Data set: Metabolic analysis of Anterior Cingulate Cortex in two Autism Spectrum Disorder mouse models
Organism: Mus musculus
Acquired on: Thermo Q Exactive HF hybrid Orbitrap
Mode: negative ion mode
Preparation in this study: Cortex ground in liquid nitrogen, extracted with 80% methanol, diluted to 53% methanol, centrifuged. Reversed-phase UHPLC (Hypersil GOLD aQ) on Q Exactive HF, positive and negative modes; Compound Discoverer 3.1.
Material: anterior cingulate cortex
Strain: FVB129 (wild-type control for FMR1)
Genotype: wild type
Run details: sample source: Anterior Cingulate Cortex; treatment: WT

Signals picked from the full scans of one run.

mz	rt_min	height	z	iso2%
486.2978	16.51	9.7e4	-	-
880.5735	16.53	1.1e6	1	19
850.5658	16.53	2.0e5	-	-
848.5434	16.53	1.0e5	-	-
840.5333	16.54	1.5e5	-	-
936.5091	16.54	1.1e5	-	-
280.0334	16.54	1.1e5	-	-
788.5480	16.56	3.9e5	1	-
793.5822	16.56	2.2e5	-	-
1111.9895	16.56	1.0e5	-	-
702.5462	16.57	3.3e5	1	-
444.2439	16.57	1.7e5	-	-
445.2404	16.57	1.5e5	1	-
488.2509	16.57	1.1e5	-	-
268.0134	16.57	9.8e4	-	-
894.6276	16.59	2.5e5	1	-
850.5245	16.59	2.1e5	-	-
1112.9942	16.59	1.3e5	-	-
281.0299	16.59	1.1e5	-	-
839.5663	16.61	1.9e5	-	-
863.5680	16.61	1.2e5	-	-
806.5397	16.62	2.4e5	1	-
339.3275	16.64	9.4e5	1	-
118.9246	16.64	4.4e5	-	-
888.6262	16.64	2.1e5	1	-
708.3499	16.64	1.3e5	-	-
324.0406	16.64	1.3e5	-	-
916.4739	16.65	5.4e5	2	-
841.5059	16.65	4.3e5	1	20
838.5628	16.65	3.4e5	-	-
1092.4904	16.65	1.9e5	1	-
1063.0278	16.65	1.8e5	-	-
1089.9816	16.65	1.4e5	2	-
787.5995	16.67	6.0e5	1	16
835.5348	16.67	5.7e5	-	-
832.5732	16.67	5.6e5	1	-
675.5697	16.67	1.1e5	1	-
782.5366	16.67	1.0e5	-	-
1090.9849	16.68	3.7e5	2	-
844.5165	16.68	1.2e5	-	-
1112.4935	16.70	1.4e5	1	-
848.5097	16.70	1.1e5	1	-
163.8408	16.72	1.6e5	-	-
207.9792	16.72	1.3e5	-	-
1091.9888	16.73	3.3e5	1	-
917.4768	16.73	2.7e5	-	-
885.5528	16.73	2.7e5	1	20
806.5539	16.73	2.0e5	-	-
216.8543	16.73	1.5e5	-	-
165.8378	16.73	1.5e5	-	-
917.9782	16.73	1.2e5	-	-
1062.0217	16.73	1.2e5	-	-
906.5885	16.73	1.1e5	1	-
365.3431	16.75	6.8e5	1	-
856.5730	16.75	2.8e5	1	-
1062.5243	16.75	1.3e5	1	-
892.6023	16.76	2.2e5	-	-
826.5636	16.78	1.1e5	1	-
262.0314	16.82	1.4e5	-	-
219.0883	16.84	1.0e5	-	-
218.0921	16.87	1.2e5	-	-
262.1171	16.87	1.1e5	-	-
263.0226	16.88	9.7e4	-	-
261.9598	16.89	1.4e5	-	-
262.9557	16.89	9.7e4	-	-
204.0907	16.90	1.1e6	-	-
217.9762	16.92	1.5e5	-	-
261.9658	16.92	1.4e5	-	-
263.0289	16.93	3.1e5	-	-
219.0887	16.97	1.7e5	-	-
